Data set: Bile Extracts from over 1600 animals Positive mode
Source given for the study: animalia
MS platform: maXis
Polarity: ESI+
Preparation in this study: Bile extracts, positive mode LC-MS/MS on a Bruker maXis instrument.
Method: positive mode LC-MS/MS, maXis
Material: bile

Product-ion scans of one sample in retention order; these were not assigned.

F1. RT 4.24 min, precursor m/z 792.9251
dominant (> 30 %): m/z 462.2652, 480.2773
intermediate (5–30 %): m/z 227.1442, 337.2486, 338.2564, 463.2733, 481.2866, 482.2698, 498.2848, 499.2900, 500.2127, 501.2051, 516.3004, 518.2309, 520.2776, 538.2796, 554.2610, 560.2673

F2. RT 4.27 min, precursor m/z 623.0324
dominant (> 30 %): m/z 477.9889, 540.0060, 558.0172, 623.0313
intermediate (5–30 %): m/z 269.9360, 289.9436, 331.9535, 351.9594, 393.9705, 413.9775, 415.9721, 455.9864, 457.9846, 475.9919, 541.0089
minor (≤ 5 %): m/z 290.9297, 478.9911, 559.0250

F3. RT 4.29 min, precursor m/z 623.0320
dominant (> 30 %): m/z 477.9886, 540.0051, 558.0180, 623.0311
intermediate (5–30 %): m/z 289.9442, 331.9519, 351.9602, 393.9702, 413.9745, 415.9712, 455.9855, 457.9823, 475.9948, 541.0079
minor (≤ 5 %): m/z 287.9490, 333.9479, 373.9647, 478.9808

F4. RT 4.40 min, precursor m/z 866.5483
dominant (> 30 %): m/z 337.2501, 462.2656, 480.2764
intermediate (5–30 %): m/z 319.2440, 338.2522, 463.2674, 464.2723, 481.2806, 482.2793, 498.2895, 538.2696
minor (≤ 5 %): m/z 126.0256, 227.1367, 333.2448, 460.2532, 499.2838, 502.2648, 520.2629

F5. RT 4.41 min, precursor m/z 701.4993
dominant (> 30 %): m/z 215.1421, 297.2199, 315.2307, 333.2417, 353.2287
intermediate (5–30 %): m/z 151.1112, 173.1208, 189.1291, 195.1417, 201.1283, 216.1484, 223.1441, 277.2125, 279.2097, 298.2249, 316.2326, 334.2449, 354.2267

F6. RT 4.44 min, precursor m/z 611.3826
dominant (> 30 %): m/z 112.0878, 184.0745, 593.3806
intermediate (5–30 %): m/z 135.0845, 183.1112, 196.1155, 222.0786, 353.2315, 397.3085, 468.3561, 486.2824, 486.3533, 487.3654, 534.1782, 572.2538, 594.3524, 595.3142, 611.3875

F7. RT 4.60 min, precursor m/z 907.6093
dominant (> 30 %): m/z 372.2874
intermediate (5–30 %): m/z 337.2527, 354.2784, 355.2761, 373.2914, 390.2991, 408.3086, 409.3141, 464.2811, 465.2821
minor (≤ 5 %): m/z 319.2404, 338.2544, 374.2947, 391.2947, 466.2859, 482.2917

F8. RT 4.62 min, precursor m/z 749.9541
dominant (> 30 %): m/z 464.2816, 465.2850
intermediate (5–30 %): m/z 466.2827, 482.2918
minor (≤ 5 %): m/z 201.1636, 208.0648, 339.2676, 467.2843, 483.2957

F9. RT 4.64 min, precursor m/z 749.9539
dominant (> 30 %): m/z 464.2810, 465.2843
intermediate (5–30 %): m/z 466.2832, 482.2914
minor (≤ 5 %): m/z 201.1635, 208.0644, 339.2685, 483.2953

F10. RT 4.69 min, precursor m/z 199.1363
dominant (> 30 %): m/z 184.1128, 199.1360
intermediate (5–30 %): m/z 169.0910, 170.0968, 171.1039, 177.1042, 185.1179, 191.1219
minor (≤ 5 %): m/z 143.0705, 156.0823, 162.0842, 163.0900, 176.0972, 178.1105

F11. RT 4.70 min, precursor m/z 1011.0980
dominant (> 30 %): m/z 464.2823, 465.2862, 482.2931, 500.3030, 522.2861
intermediate (5–30 %): m/z 462.2693, 466.2856, 480.2798, 483.2929, 498.2879, 500.2316, 501.3061, 502.3053, 504.2724, 516.3045, 523.2878, 524.2917, 999.6085

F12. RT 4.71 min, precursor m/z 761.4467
dominant (> 30 %): m/z 464.2806, 465.2874, 522.2858
intermediate (5–30 %): m/z 339.2711, 462.2711, 466.2860, 480.2758, 482.2914, 486.2650, 500.3015, 504.2753, 505.2731, 523.2894, 524.2780
minor (≤ 5 %): m/z 397.2726, 463.2704, 483.2925, 523.2274

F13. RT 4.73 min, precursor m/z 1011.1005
dominant (> 30 %): m/z 464.2814, 465.2857, 482.2927, 500.3032, 522.2870
intermediate (5–30 %): m/z 462.2659, 466.2805, 480.2746, 483.2939, 498.2895, 501.3075, 516.2977, 523.2894, 524.2836, 999.6010
minor (≤ 5 %): m/z 484.2951, 502.3014, 1000.6179

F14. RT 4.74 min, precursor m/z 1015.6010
dominant (> 30 %): m/z 464.2802, 480.2759
intermediate (5–30 %): m/z 337.2487, 462.2664, 463.2690, 465.2869, 466.2815, 481.2810, 482.2887, 483.2978, 498.2765, 500.3044, 504.2724, 522.2868, 523.2825
minor (≤ 5 %): m/z 501.2831, 505.2668, 538.2745

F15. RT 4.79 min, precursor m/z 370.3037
dominant (> 30 %): m/z 128.1424, 158.1182, 370.3065
intermediate (5–30 %): m/z 137.0625, 140.1086, 147.1156, 159.1150, 183.1150, 184.1200, 184.1791, 209.1399, 213.1687, 277.2224, 295.1805, 295.2195, 296.2242, 352.2834, 368.2962

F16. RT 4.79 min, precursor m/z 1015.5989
dominant (> 30 %): m/z 462.2657, 464.2801, 465.2805, 480.2788
intermediate (5–30 %): m/z 337.2520, 339.2693, 463.2669, 466.2860, 467.2803, 481.2749, 482.2890, 483.2895, 498.2801, 500.3011, 504.2761, 516.2897, 522.2795
minor (≤ 5 %): m/z 501.3103

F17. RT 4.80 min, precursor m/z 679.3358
dominant (> 30 %): m/z 351.3028, 369.3139, 449.2725, 467.2795
intermediate (5–30 %): m/z 141.0183, 147.1177, 213.1619, 241.1946, 243.2132, 253.1967, 255.2098, 341.1724, 352.3062, 370.3165, 387.3260, 388.3310, 450.2738, 468.2861

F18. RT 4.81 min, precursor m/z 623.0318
dominant (> 30 %): m/z 477.9883, 540.0061, 558.0163, 623.0294
intermediate (5–30 %): m/z 287.9446, 289.9422, 291.9384, 331.9523, 351.9578, 393.9689, 413.9778, 415.9731, 455.9864, 457.9858, 475.9927, 541.0069
minor (≤ 5 %): m/z 395.9628, 478.9774

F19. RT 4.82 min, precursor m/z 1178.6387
dominant (> 30 %): m/z 464.2785, 465.2854, 482.2899
intermediate (5–30 %): m/z 466.2820, 467.2800, 468.2933, 483.2931, 500.3012, 501.3014, 544.2622, 563.3466
minor (≤ 5 %): m/z 369.3121, 387.3367, 447.2540, 465.2104, 498.2723, 502.2949, 522.2925

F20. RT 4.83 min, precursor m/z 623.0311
dominant (> 30 %): m/z 477.9872, 540.0053, 558.0175, 623.0290
intermediate (5–30 %): m/z 289.9414, 331.9553, 351.9579, 353.9577, 393.9692, 413.9762, 415.9697, 455.9865, 457.9842, 475.9951, 478.9855, 541.0027
minor (≤ 5 %): m/z 287.9471, 291.9373

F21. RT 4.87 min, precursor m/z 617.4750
dominant (> 30 %): m/z 255.2083, 273.2183, 393.9817, 394.2644, 455.9867, 475.9876, 477.9829, 540.0054
intermediate (5–30 %): m/z 109.0653, 184.0763, 289.9362, 309.1868, 412.2901, 413.2630, 413.9819, 415.9253, 558.0172, 615.3031

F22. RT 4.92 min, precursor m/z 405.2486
dominant (> 30 %): m/z 137.0466
intermediate (5–30 %): m/z 119.0899, 128.1416, 137.0031, 138.0470, 140.1125, 145.1020, 147.1178, 158.1144, 161.1341, 184.0724, 241.1619, 386.2435, 402.2535, 403.2251, 403.2766
minor (≤ 5 %): m/z 337.2490, 387.2636

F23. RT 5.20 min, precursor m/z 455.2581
dominant (> 30 %): m/z 455.2603
intermediate (5–30 %): m/z 119.0884, 145.1022, 159.0283, 161.1295, 173.1310, 184.0755, 200.1396, 227.1638, 239.1796, 250.1565, 290.1767, 311.2346, 357.2233, 414.2987, 436.2851, 438.3215, 453.2829

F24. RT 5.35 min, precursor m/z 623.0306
dominant (> 30 %): m/z 477.9893, 540.0046, 623.0326
intermediate (5–30 %): m/z 184.0732, 269.9388, 289.9419, 291.9406, 331.9547, 351.9536, 393.9669, 395.9680, 413.9820, 415.9732, 455.9861, 457.9779, 475.9965, 541.0027, 558.0172

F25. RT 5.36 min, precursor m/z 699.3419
dominant (> 30 %): m/z 199.0213, 217.0268, 583.3575
intermediate (5–30 %): m/z 163.0037, 184.0738, 198.9778, 200.0271, 407.3286, 425.3369, 426.3340, 437.1981, 443.3405, 584.3561, 601.3364, 602.3857, 619.3413, 619.4056, 681.3392

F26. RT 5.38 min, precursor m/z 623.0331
dominant (> 30 %): m/z 477.9885, 540.0052, 558.0181, 623.0314
intermediate (5–30 %): m/z 184.0751, 289.9430, 331.9556, 333.9496, 351.9581, 393.9715, 395.9676, 413.9790, 415.9702, 455.9827, 457.9815, 475.9921, 478.9921, 541.0077

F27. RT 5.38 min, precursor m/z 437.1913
dominant (> 30 %): m/z 437.1906
intermediate (5–30 %): m/z 137.0464, 184.0730, 374.2395, 375.2505
minor (≤ 5 %): m/z 125.0002, 133.1011, 138.0479, 146.1035, 157.0969, 188.1545, 204.0649, 213.1629, 234.1646, 262.1443, 303.1263, 417.2648, 435.2647

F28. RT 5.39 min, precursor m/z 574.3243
dominant (> 30 %): m/z 184.0735
intermediate (5–30 %): m/z 104.1077, 109.1043, 148.0071, 159.1185, 255.2092, 283.2427, 365.3169, 383.3283, 540.3168, 574.3206
minor (≤ 5 %): m/z 141.0215, 175.1489, 185.0759, 201.1629, 203.1760, 211.1465, 241.1865

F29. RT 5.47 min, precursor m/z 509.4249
dominant (> 30 %): m/z 184.0748, 266.2104
intermediate (5–30 %): m/z 95.0890, 104.1092, 124.9983, 137.0474, 138.0470, 185.0699, 189.1276, 210.0756, 244.2236, 265.1781, 266.1760, 267.1820, 267.2168, 269.1615, 311.1636, 506.3830

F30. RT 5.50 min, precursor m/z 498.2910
dominant (> 30 %): m/z 184.0759
intermediate (5–30 %): m/z 109.1053, 126.0222, 135.1192, 159.1082, 161.1342, 177.1279, 183.1136, 185.0737, 185.1215, 199.1420, 208.0656, 209.1363, 227.1455, 337.2469, 338.2470, 462.2743, 464.2767

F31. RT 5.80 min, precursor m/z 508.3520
dominant (> 30 %): m/z 184.0741, 321.1816
intermediate (5–30 %): m/z 97.1061, 104.1073, 125.0006, 161.0624, 185.0735, 199.1320, 213.1249, 237.1584, 322.1864, 339.1953, 417.2705, 418.2861, 489.3565, 505.3218, 506.3782
minor (≤ 5 %): m/z 159.1201

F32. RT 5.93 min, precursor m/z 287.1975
dominant (> 30 %): m/z 107.0862, 109.1038, 135.1205, 149.0989, 166.0750, 171.0798, 184.0752, 185.1295, 202.1047, 214.1338, 227.1028, 228.0987, 228.1371, 253.1010, 269.0957, 269.1625, 270.1622, 285.0995

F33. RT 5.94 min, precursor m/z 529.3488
dominant (> 30 %): m/z 184.0723, 529.3516
intermediate (5–30 %): m/z 511.3389, 513.3084, 513.3441, 527.3207
minor (≤ 5 %): m/z 96.0434, 167.0708, 175.1100, 193.1297, 275.1990, 299.2642, 396.3552, 471.2990, 512.2828, 512.3170, 512.3452, 527.3823

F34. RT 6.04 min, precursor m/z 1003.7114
dominant (> 30 %): m/z 482.3589, 522.3546
intermediate (5–30 %): m/z 104.1088, 184.0734, 483.3625, 504.3441, 523.3586, 1003.7135
minor (≤ 5 %): m/z 482.2350, 484.3601, 485.2588, 524.3598, 544.3402

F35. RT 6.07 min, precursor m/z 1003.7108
dominant (> 30 %): m/z 104.1092, 184.0738, 482.3583, 504.3401, 522.3480
intermediate (5–30 %): m/z 105.1108, 114.0670, 445.2748, 482.2467, 483.3572, 484.3341, 504.2674, 505.3470, 518.3199, 523.3173, 523.3656, 524.3588, 544.3365

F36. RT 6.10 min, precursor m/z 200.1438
dominant (> 30 %): m/z 170.0979, 171.1042, 200.1429
intermediate (5–30 %): m/z 157.0871, 172.1046, 175.0636
minor (≤ 5 %): m/z 104.0465, 118.0640, 119.0774, 141.0730, 143.0708, 158.0616, 158.0937, 173.0765, 184.0901, 184.1104, 198.1192

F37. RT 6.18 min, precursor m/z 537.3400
dominant (> 30 %): m/z 537.3361
intermediate (5–30 %): m/z 184.0732
minor (≤ 5 %): m/z 104.1107, 112.0896, 124.9984, 137.0441, 145.1045, 148.0036, 162.1072, 167.1038, 173.1350, 189.1622, 290.0825, 355.1976, 484.2512, 520.2630, 534.3621, 535.3163

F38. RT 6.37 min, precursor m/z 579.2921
dominant (> 30 %): m/z 184.0748, 301.1405
intermediate (5–30 %): m/z 124.9852, 161.1249, 185.0822, 199.1217, 205.1414, 227.1796, 283.2144, 295.1822, 301.0574, 302.1414, 307.1342, 322.2192, 335.1255, 365.3286
minor (≤ 5 %): m/z 248.0995, 577.2742

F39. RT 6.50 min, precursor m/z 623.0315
dominant (> 30 %): m/z 184.0716, 393.9700, 455.9873, 477.9877, 540.0062, 558.0167, 623.0315
intermediate (5–30 %): m/z 287.9393, 319.2194, 331.9515, 351.9596, 353.9575, 395.9619, 413.9721, 415.9739, 457.9825, 475.9946, 541.0078

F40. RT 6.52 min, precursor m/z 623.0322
dominant (> 30 %): m/z 184.0728, 475.9915, 477.9905, 540.0061, 558.0160, 623.0328
intermediate (5–30 %): m/z 289.9431, 319.2206, 331.9521, 351.9605, 373.9603, 393.9716, 413.9751, 415.9753, 455.9839, 457.9813, 478.9891, 541.0007

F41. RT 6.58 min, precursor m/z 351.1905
dominant (> 30 %): m/z 184.0728, 264.2700, 351.1880
intermediate (5–30 %): m/z 105.0715, 119.0882, 125.0033, 133.0989, 185.0747, 264.2211, 265.2728, 309.1796, 332.2403
minor (≤ 5 %): m/z 135.0801, 138.1430, 202.1488, 332.1952, 349.1961, 349.2788

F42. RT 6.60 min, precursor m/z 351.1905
dominant (> 30 %): m/z 184.0711, 264.2657, 351.1933
intermediate (5–30 %): m/z 107.0900, 121.0986, 125.0009, 131.0822, 135.1243, 187.1037, 192.1477, 207.1075, 255.2043, 265.2681, 266.2816, 303.1674, 303.2038, 304.2247, 349.2772

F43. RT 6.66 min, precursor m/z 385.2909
dominant (> 30 %): m/z 369.1240, 385.2908
intermediate (5–30 %): m/z 184.0654, 370.1297
minor (≤ 5 %): m/z 109.1053, 145.1059, 165.0711, 166.0782, 187.1539, 201.1743, 213.1658, 253.1932, 255.2143, 261.0642, 325.3274, 343.2081, 345.2084, 369.0621

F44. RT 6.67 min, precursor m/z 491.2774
dominant (> 30 %): m/z 395.1772, 491.2801
intermediate (5–30 %): m/z 184.0761, 215.1039, 258.1204, 396.1837, 476.2545, 489.2669
minor (≤ 5 %): m/z 121.1026, 137.0676, 147.1160, 184.0333, 185.0741, 210.1217, 299.0943, 370.1228, 488.3816, 489.3236

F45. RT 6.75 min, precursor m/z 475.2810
dominant (> 30 %): m/z 184.0737, 475.2815
intermediate (5–30 %): m/z 242.1241, 379.1867, 380.1836, 442.2121, 460.2568, 461.2611, 473.3460
minor (≤ 5 %): m/z 122.1087, 159.1158, 189.1329, 260.1406, 396.3666, 417.2474, 460.1893, 473.2580, 473.2881

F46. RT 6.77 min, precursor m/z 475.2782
dominant (> 30 %): m/z 475.2775
intermediate (5–30 %): m/z 137.0491, 149.1008, 159.1210, 161.1411, 175.1159, 184.0711, 242.1320, 378.1805, 379.1839, 380.1645, 460.2560, 461.2515, 473.1660, 473.2607, 473.3411
minor (≤ 5 %): m/z 157.1057, 215.1474

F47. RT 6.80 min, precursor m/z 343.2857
dominant (> 30 %): m/z 184.0729, 264.2680, 341.2616
intermediate (5–30 %): m/z 125.1243, 137.0550, 217.1075, 231.1151, 238.1565, 239.1697, 265.1688, 265.2794, 300.2934, 305.1838, 325.2178, 326.1830, 327.0742, 341.1564, 341.1960

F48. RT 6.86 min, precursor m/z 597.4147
dominant (> 30 %): m/z 184.0722, 425.3329, 579.3947, 595.4021
intermediate (5–30 %): m/z 109.1038, 133.1069, 163.0041, 175.1525, 199.0148, 271.2002, 316.1234, 367.3465, 368.3354, 425.2913, 443.3512, 580.4116, 581.4169, 595.3336

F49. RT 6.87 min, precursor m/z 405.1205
dominant (> 30 %): m/z 405.1176
intermediate (5–30 %): m/z 112.0872, 121.0902, 133.1030, 137.0469, 147.1080, 149.0196, 149.1326, 160.1176, 161.1178, 184.0758, 213.1604, 215.1399, 282.1779, 303.1856, 365.2014, 388.2668, 403.2997

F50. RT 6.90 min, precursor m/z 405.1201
dominant (> 30 %): m/z 405.1207
intermediate (5–30 %): m/z 137.0488, 160.1098, 184.0737, 303.1783, 402.3941, 403.4072
minor (≤ 5 %): m/z 135.1154, 147.1246, 148.1229, 149.1362, 166.0465, 171.0807, 194.1242, 243.1112, 321.1846, 346.2388, 403.3023

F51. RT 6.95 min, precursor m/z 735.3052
dominant (> 30 %): m/z 189.0163, 271.0938, 353.1712, 405.1215
intermediate (5–30 %): m/z 184.0732, 272.0975, 354.1735, 355.2781, 406.1233
minor (≤ 5 %): m/z 171.0071, 190.0204, 355.1795, 356.2816, 383.1373

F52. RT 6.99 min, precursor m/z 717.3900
dominant (> 30 %): m/z 184.0722, 335.2532, 405.1193
intermediate (5–30 %): m/z 185.0800, 333.2206, 336.2563, 339.2498, 385.1805, 406.1312
minor (≤ 5 %): m/z 149.0953, 335.1252, 337.2296, 386.1749, 405.0319, 407.1409, 423.1295, 533.3214, 533.3795

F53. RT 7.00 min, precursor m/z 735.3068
dominant (> 30 %): m/z 184.0728, 353.1728, 405.1202
intermediate (5–30 %): m/z 137.0441, 185.0802, 189.0144, 271.0934, 354.1736, 355.1699, 355.2103, 355.2644, 356.2111, 357.2389, 383.1439, 384.1508, 405.2797, 406.1245, 733.3971

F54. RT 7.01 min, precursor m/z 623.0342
dominant (> 30 %): m/z 477.9911, 540.0068, 623.0308
intermediate (5–30 %): m/z 184.0735, 289.9442, 331.9547, 351.9628, 353.9579, 393.9696, 395.9758, 413.9731, 415.9721, 455.9907, 457.9799, 475.9957, 541.0093, 558.0200, 559.0174

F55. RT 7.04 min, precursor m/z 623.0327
dominant (> 30 %): m/z 184.0742, 477.9879, 540.0045, 623.0303
intermediate (5–30 %): m/z 151.1151, 289.9378, 290.9296, 331.9515, 351.9456, 393.9666, 413.9805, 415.9734, 455.9829, 457.9843, 475.9582, 475.9976, 541.0107, 558.0142

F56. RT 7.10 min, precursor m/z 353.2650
dominant (> 30 %): m/z 184.0734, 264.2689
intermediate (5–30 %): m/z 124.9993, 185.0775, 265.2726, 266.2774
minor (≤ 5 %): m/z 96.0839, 104.1128, 153.0260, 161.0606, 173.1055, 175.1108, 189.0210, 208.2093, 213.0977, 278.2594, 284.2942, 351.2365

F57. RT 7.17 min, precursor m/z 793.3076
dominant (> 30 %): m/z 397.1545
intermediate (5–30 %): m/z 184.0734, 398.1583
minor (≤ 5 %): m/z 399.1613, 419.1366

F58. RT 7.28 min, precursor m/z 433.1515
dominant (> 30 %): m/z 433.1540
intermediate (5–30 %): m/z 133.0977, 137.0445, 159.0768, 163.1411, 176.1405, 184.0704, 190.0911, 199.1540, 321.1786, 339.1843, 390.2971, 415.2653, 430.4332, 431.2951
minor (≤ 5 %): m/z 97.1081, 255.2130, 279.1456

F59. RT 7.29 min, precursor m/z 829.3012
dominant (> 30 %): m/z 419.1366, 433.1508
intermediate (5–30 %): m/z 184.0729, 411.1730, 420.1420, 434.1534
minor (≤ 5 %): m/z 398.1613, 412.1433, 412.1773, 417.2784, 419.3040, 419.3383, 420.2896, 421.2211, 421.3247, 435.1586, 437.1483, 460.1779

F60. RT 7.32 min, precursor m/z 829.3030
dominant (> 30 %): m/z 184.0732, 419.1357, 433.1513
intermediate (5–30 %): m/z 411.1696, 412.1757, 419.2770, 419.3474, 420.1407, 421.2347, 421.3190, 434.1532
minor (≤ 5 %): m/z 321.1409, 417.2914, 420.3022, 422.3228, 423.2759, 435.1538, 474.1804

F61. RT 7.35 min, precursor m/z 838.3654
dominant (> 30 %): m/z 411.1691, 433.1520
intermediate (5–30 %): m/z 184.0738, 412.1721
minor (≤ 5 %): m/z 413.1778, 429.2552

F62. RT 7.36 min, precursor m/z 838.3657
dominant (> 30 %): m/z 411.1696, 433.1517
intermediate (5–30 %): m/z 184.0735, 412.1740
minor (≤ 5 %): m/z 413.1761

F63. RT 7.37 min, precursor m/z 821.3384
dominant (> 30 %): m/z 411.1690
intermediate (5–30 %): m/z 184.0740, 412.1743, 413.1784, 433.1529
minor (≤ 5 %): m/z 434.1528

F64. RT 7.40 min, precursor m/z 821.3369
dominant (> 30 %): m/z 184.0737, 411.1701, 412.1765
intermediate (5–30 %): m/z 407.3476, 413.1759, 433.1544
minor (≤ 5 %): m/z 185.0784, 397.1597, 407.3062, 408.3566, 409.2516, 409.2924, 411.2794, 413.2253, 413.2591, 413.3032, 434.1576

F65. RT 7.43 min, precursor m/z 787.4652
dominant (> 30 %): m/z 184.0733, 377.2993, 433.1505
intermediate (5–30 %): m/z 185.0792, 189.0166, 285.0996, 339.2786, 375.2838, 376.2816, 376.3162, 377.2128, 377.2501, 378.2909, 379.3126, 381.2061, 411.1607, 434.1563, 435.1538

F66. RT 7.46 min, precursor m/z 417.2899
dominant (> 30 %): m/z 106.0677, 158.0985, 184.0740, 184.1087, 202.1585, 214.1592, 280.2025, 373.2602, 374.2611, 417.2839
intermediate (5–30 %): m/z 135.1193, 186.1292, 208.1094, 270.2181, 303.1808, 324.2306, 375.2709, 401.3314

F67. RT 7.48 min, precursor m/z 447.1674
dominant (> 30 %): m/z 447.1667
intermediate (5–30 %): m/z 152.0709, 184.0772, 305.1869, 445.2878, 445.3250
minor (≤ 5 %): m/z 105.0703, 137.0510, 139.0597, 185.0759, 193.0916, 213.1433, 264.2340, 331.2083, 407.2396, 408.2403, 409.2593, 445.4453

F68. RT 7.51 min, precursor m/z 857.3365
dominant (> 30 %): m/z 433.1528, 447.1673
intermediate (5–30 %): m/z 184.0744, 434.1548, 448.1708
minor (≤ 5 %): m/z 433.3014, 433.3575, 435.1487, 435.2903, 435.3185, 449.1785, 465.1794, 474.1762

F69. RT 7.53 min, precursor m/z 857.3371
dominant (> 30 %): m/z 433.1497, 447.1679
intermediate (5–30 %): m/z 184.0726, 425.1878, 433.2726, 433.2941, 433.3338, 434.1553, 435.3134, 448.1725
minor (≤ 5 %): m/z 185.0757, 412.1692, 426.1940, 431.3084, 435.1536, 435.3702, 436.2983, 449.1765

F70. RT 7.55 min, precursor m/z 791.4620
dominant (> 30 %): m/z 367.2794, 447.1677
intermediate (5–30 %): m/z 184.0746, 368.2841, 448.1697
minor (≤ 5 %): m/z 365.2739, 367.1953, 369.2874, 449.1763

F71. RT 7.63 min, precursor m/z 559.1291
dominant (> 30 %): m/z 559.1283
intermediate (5–30 %): m/z 184.0706, 223.0620, 225.0455, 227.0463, 299.0585, 301.0545
minor (≤ 5 %): m/z 107.0893, 137.0471, 171.0985, 201.1426, 285.0035, 286.0190, 300.0585, 302.0666, 425.1935, 556.3947, 557.3596

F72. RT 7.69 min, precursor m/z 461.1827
dominant (> 30 %): m/z 461.1838
intermediate (5–30 %): m/z 109.0649, 133.1039, 137.0437, 159.1171, 184.0688, 199.1434, 222.2220, 226.2225, 253.0746, 262.1788, 339.0498, 416.2671, 419.1252, 421.2537, 458.4687, 459.2089, 459.3080

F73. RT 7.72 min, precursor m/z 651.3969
dominant (> 30 %): m/z 184.0738, 615.4229, 616.4238, 651.3970
intermediate (5–30 %): m/z 185.0734, 617.4279, 649.3788, 649.4391
minor (≤ 5 %): m/z 186.0787, 203.0534, 613.3997, 615.2465, 648.4489

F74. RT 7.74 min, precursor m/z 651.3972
dominant (> 30 %): m/z 184.0731, 615.4222, 616.4244, 651.3973
intermediate (5–30 %): m/z 185.0760, 203.0548, 613.4045, 617.4326, 649.3880
minor (≤ 5 %): m/z 613.3557, 614.4029, 617.3829, 648.4781, 649.4450
